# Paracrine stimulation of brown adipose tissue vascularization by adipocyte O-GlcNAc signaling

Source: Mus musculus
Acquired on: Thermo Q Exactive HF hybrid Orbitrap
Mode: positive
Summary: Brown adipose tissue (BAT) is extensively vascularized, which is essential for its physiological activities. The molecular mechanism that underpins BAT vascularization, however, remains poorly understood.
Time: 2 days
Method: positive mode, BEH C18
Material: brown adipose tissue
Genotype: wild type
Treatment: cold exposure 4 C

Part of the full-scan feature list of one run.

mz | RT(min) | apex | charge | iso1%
296.2559 | 7.55 | 8.9e5 | 1 | 23
178.9851 | 7.55 | 5.0e5 | - | -
275.2690 | 7.55 | 5.0e5 | - | -
99.9692 | 7.55 | 3.3e5 | - | -
73.0649 | 7.56 | 4.2e6 | - | -
229.1412 | 7.56 | 4.1e6 | - | -
276.1990 | 7.56 | 3.2e6 | 1 | 14
211.1308 | 7.56 | 3.0e6 | 1 | 11
87.0805 | 7.56 | 2.6e6 | - | -
153.1276 | 7.56 | 2.4e6 | 1 | 10
171.1382 | 7.56 | 1.7e6 | 1 | 13
125.9864 | 7.56 | 1.3e6 | - | -
275.2727 | 7.56 | 1.2e6 | - | -
135.1170 | 7.56 | 7.1e5 | - | -
291.1117 | 7.56 | 3.7e5 | - | -
259.1729 | 7.56 | 3.6e5 | - | -
275.5310 | 7.56 | 3.4e5 | - | -
273.1012 | 7.56 | 3.4e5 | - | -
273.0255 | 7.56 | 3.4e5 | - | -
289.0732 | 7.56 | 3.2e5 | - | -
143.9591 | 7.57 | 2.9e6 | - | -
209.1539 | 7.57 | 4.8e5 | - | -
256.2637 | 7.57 | 3.7e5 | - | -
141.9588 | 7.58 | 5.2e6 | - | -
362.3265 | 7.58 | 1.0e6 | 1 | 19
103.0755 | 7.58 | 9.5e5 | 1 | 6
387.1803 | 7.58 | 6.4e5 | - | -
409.1623 | 7.58 | 5.2e5 | - | -
322.2490 | 7.58 | 4.4e5 | - | -
300.1991 | 7.59 | 4.7e6 | 1 | 17
161.0123 | 7.59 | 1.7e6 | - | -
129.0303 | 7.59 | 3.5e5 | - | -
272.2586 | 7.60 | 3.4e6 | 1 | 17
333.1671 | 7.60 | 2.7e6 | 1 | 19
134.9966 | 7.60 | 8.4e5 | - | -
244.2636 | 7.60 | 3.7e5 | - | -
237.0793 | 7.60 | 3.4e5 | - | -
150.1126 | 7.61 | 2.1e6 | - | -
227.2006 | 7.61 | 2.0e6 | 1 | 14
250.1186 | 7.61 | 1.9e6 | 1 | 14
249.1824 | 7.61 | 8.8e5 | - | -
242.2115 | 7.61 | 6.8e5 | 1 | 15
102.9704 | 7.61 | 4.0e5 | - | -
231.1591 | 7.62 | 1.1e6 | 1 | 12
253.1409 | 7.62 | 1.0e6 | 1 | 15
245.1746 | 7.62 | 6.0e5 | 1 | 13
296.2582 | 7.62 | 3.3e5 | - | -
367.2952 | 7.63 | 4.7e5 | - | -
389.2771 | 7.63 | 4.2e5 | - | -
214.2530 | 7.63 | 3.3e5 | - | -
141.9587 | 7.64 | 4.8e6 | - | -
73.0648 | 7.64 | 3.7e6 | - | -
213.1486 | 7.64 | 7.7e5 | 1 | 13
134.9965 | 7.65 | 9.6e5 | - | -
290.2687 | 7.66 | 3.3e6 | 1 | 17
415.2113 | 7.67 | 2.4e6 | 1 | 28
437.1932 | 7.67 | 1.5e6 | 1 | 25
432.2379 | 7.67 | 1.0e6 | 1 | 23
460.2694 | 7.67 | 6.2e5 | 1 | 25
200.2373 | 7.69 | 3.6e6 | 1 | 13
277.1795 | 7.69 | 5.8e5 | - | -
141.0910 | 7.69 | 3.6e5 | - | -
236.2008 | 7.69 | 3.5e5 | - | -
161.0961 | 7.69 | 3.2e5 | - | -
249.1095 | 7.69 | 3.2e5 | - | -
102.9703 | 7.70 | 4.6e5 | - | -
367.2952 | 7.72 | 4.8e5 | - | -
389.2771 | 7.72 | 3.7e5 | - | -
223.1693 | 7.72 | 3.4e5 | - | -
224.1645 | 7.73 | 1.3e6 | 1 | 17
246.1464 | 7.73 | 4.8e5 | - | -
312.2530 | 7.73 | 4.4e5 | 1 | 19
116.9860 | 7.74 | 4.2e6 | - | -
116.9860 | 7.75 | 4.9e6 | - | -
167.0704 | 7.76 | 2.1e6 | 1 | 9
254.2113 | 7.76 | 1.2e6 | 1 | 17
127.9795 | 7.76 | 9.9e5 | - | -
276.1931 | 7.76 | 6.6e5 | - | -
217.0836 | 7.76 | 4.1e5 | - | -
161.0122 | 7.77 | 1.8e6 | - | -
258.2063 | 7.77 | 6.2e5 | 1 | 15
115.0367 | 7.77 | 4.3e5 | - | -
256.2271 | 7.77 | 3.5e5 | - | -
116.9721 | 7.78 | 1.2e6 | - | -
107.0492 | 7.78 | 6.1e5 | - | -
254.1750 | 7.79 | 5.9e5 | - | -
259.1302 | 7.79 | 5.6e5 | - | -
172.0945 | 7.79 | 3.7e5 | - | -
141.9587 | 7.80 | 5.2e6 | - | -
150.1126 | 7.80 | 2.4e6 | - | -
118.0863 | 7.80 | 2.2e6 | - | -
149.0598 | 7.80 | 6.8e5 | - | -
337.1043 | 7.80 | 6.5e5 | - | -
172.1697 | 7.80 | 5.1e5 | - | -
140.0683 | 7.80 | 4.4e5 | - | -
280.1879 | 7.80 | 3.7e5 | - | -
265.1796 | 7.81 | 3.9e6 | 1 | 17
229.1410 | 7.81 | 3.7e6 | - | -
287.1615 | 7.81 | 1.4e6 | 1 | 20
143.9591 | 7.82 | 2.7e6 | - | -
231.1591 | 7.82 | 7.3e5 | 1 | 11
253.1409 | 7.82 | 6.7e5 | - | -
184.1698 | 7.82 | 5.6e5 | - | -
253.1799 | 7.82 | 3.5e5 | - | -
336.2505 | 7.82 | 3.3e5 | - | -
194.1177 | 7.83 | 3.4e5 | - | -
221.1173 | 7.84 | 4.7e5 | - | -
334.2349 | 7.85 | 3.4e5 | - | -
129.0910 | 7.86 | 3.6e6 | 1 | 7
113.0961 | 7.86 | 2.0e6 | - | -
239.1617 | 7.86 | 8.4e5 | 1 | 12
225.1461 | 7.86 | 8.3e5 | - | -
167.1043 | 7.86 | 8.2e5 | - | -
111.0805 | 7.86 | 7.0e5 | - | -
97.0649 | 7.86 | 5.8e5 | - | -
95.0856 | 7.86 | 5.4e5 | - | -
115.0754 | 7.86 | 3.8e5 | - | -
251.1277 | 7.87 | 8.6e5 | 1 | 12
273.1094 | 7.87 | 5.4e5 | - | -
177.0547 | 7.87 | 4.0e5 | - | -
140.9618 | 7.87 | 2.2e6 | - | -
125.9863 | 7.87 | 1.4e6 | - | -
236.0881 | 7.88 | 4.9e6 | 2 | 24
119.0856 | 7.88 | 4.6e6 | 1 | 11
846.4412 | 7.88 | 3.3e6 | 1 | 47
281.1382 | 7.88 | 2.9e6 | 1 | 15
851.3967 | 7.88 | 2.6e6 | 1 | 55
135.0805 | 7.88 | 2.5e6 | 1 | 10
227.0828 | 7.88 | 1.6e6 | 2 | 25
245.0934 | 7.88 | 1.4e6 | 2 | 28
434.1848 | 7.88 | 1.4e6 | 2 | 59
236.0693 | 7.88 | 1.1e6 | 2 | 22
265.1089 | 7.88 | 9.5e5 | 2 | 31
235.0691 | 7.88 | 8.9e5 | 2 | 33
515.1364 | 7.88 | 6.7e5 | 1 | 28
443.1712 | 7.88 | 6.6e5 | - | -
243.0959 | 7.88 | 6.1e5 | 2 | 26
504.2959 | 7.88 | 5.9e5 | 1 | 33
234.5706 | 7.88 | 5.8e5 | - | -
397.2007 | 7.88 | 5.8e5 | - | -
499.1642 | 7.88 | 5.6e5 | - | -
500.1496 | 7.88 | 5.6e5 | - | -
91.0543 | 7.88 | 5.4e5 | - | -
103.8012 | 7.88 | 5.2e5 | - | -
219.0941 | 7.88 | 4.6e5 | - | -
245.0745 | 7.88 | 4.6e5 | - | -
107.0856 | 7.88 | 4.5e5 | - | -
237.0670 | 7.88 | 4.5e5 | - | -
228.0994 | 7.88 | 3.7e5 | - | -
103.8024 | 7.88 | 3.7e5 | - | -
453.1673 | 7.89 | 2.1e6 | 1 | 24
490.2801 | 7.89 | 6.4e5 | 1 | 26
295.1174 | 7.89 | 4.8e5 | - | -
247.5960 | 7.89 | 4.8e5 | - | -
867.3706 | 7.89 | 3.4e5 | 1 | 44
116.9860 | 7.90 | 4.9e6 | - | -
229.1410 | 7.90 | 4.1e6 | - | -
225.1486 | 7.90 | 2.5e6 | 1 | 13
91.0391 | 7.90 | 1.8e6 | 1 | 5
194.1517 | 7.90 | 1.3e6 | - | -
184.1697 | 7.90 | 1.3e6 | 1 | 11
155.0703 | 7.90 | 8.2e5 | - | -
247.1304 | 7.90 | 6.4e5 | - | -
272.2219 | 7.90 | 4.9e5 | - | -
220.1696 | 7.90 | 3.9e5 | - | -
141.9587 | 7.91 | 5.1e6 | - | -
143.9591 | 7.91 | 2.7e6 | - | -
381.3109 | 7.91 | 4.6e5 | 1 | 26
233.1536 | 7.91 | 3.3e5 | - | -
185.1537 | 7.92 | 4.3e5 | - | -
253.1409 | 7.92 | 3.6e5 | - | -
219.1744 | 7.93 | 1.2e6 | 1 | 16
229.1410 | 7.94 | 3.6e6 | - | -
143.9591 | 7.94 | 2.6e6 | - | -
293.1745 | 7.94 | 1.5e6 | 1 | 17
315.1564 | 7.94 | 5.7e5 | - | -
199.1694 | 7.94 | 5.1e5 | - | -
115.0367 | 7.94 | 4.1e5 | - | -
330.2636 | 7.94 | 4.1e5 | 1 | 18
333.2632 | 7.95 | 1.1e6 | 1 | 18
297.2422 | 7.95 | 5.3e5 | 1 | 22
159.9693 | 7.96 | 1.1e6 | - | -
355.2452 | 7.96 | 8.8e5 | 1 | 18
279.2317 | 7.96 | 4.9e5 | 1 | 19
256.2271 | 7.97 | 1.1e6 | 1 | 16
296.2194 | 7.99 | 4.4e6 | 1 | 15
143.9591 | 7.99 | 2.6e6 | - | -
242.2115 | 7.99 | 6.4e5 | 1 | 11
197.1538 | 7.99 | 5.1e5 | - | -
325.2008 | 7.99 | 4.4e5 | - | -
211.1694 | 7.99 | 4.2e5 | - | -
319.2952 | 7.99 | 3.6e5 | - | -
193.1589 | 7.99 | 3.3e5 | - | -
399.1225 | 8.00 | 5.6e5 | 1 | 24
293.1139 | 8.00 | 3.2e5 | - | -
227.1643 | 8.01 | 7.3e5 | 1 | 14
167.1432 | 8.01 | 3.5e5 | - | -
245.1747 | 8.02 | 1.8e6 | 1 | 14
267.1566 | 8.02 | 1.5e6 | 1 | 15
259.1903 | 8.02 | 9.5e5 | 1 | 14
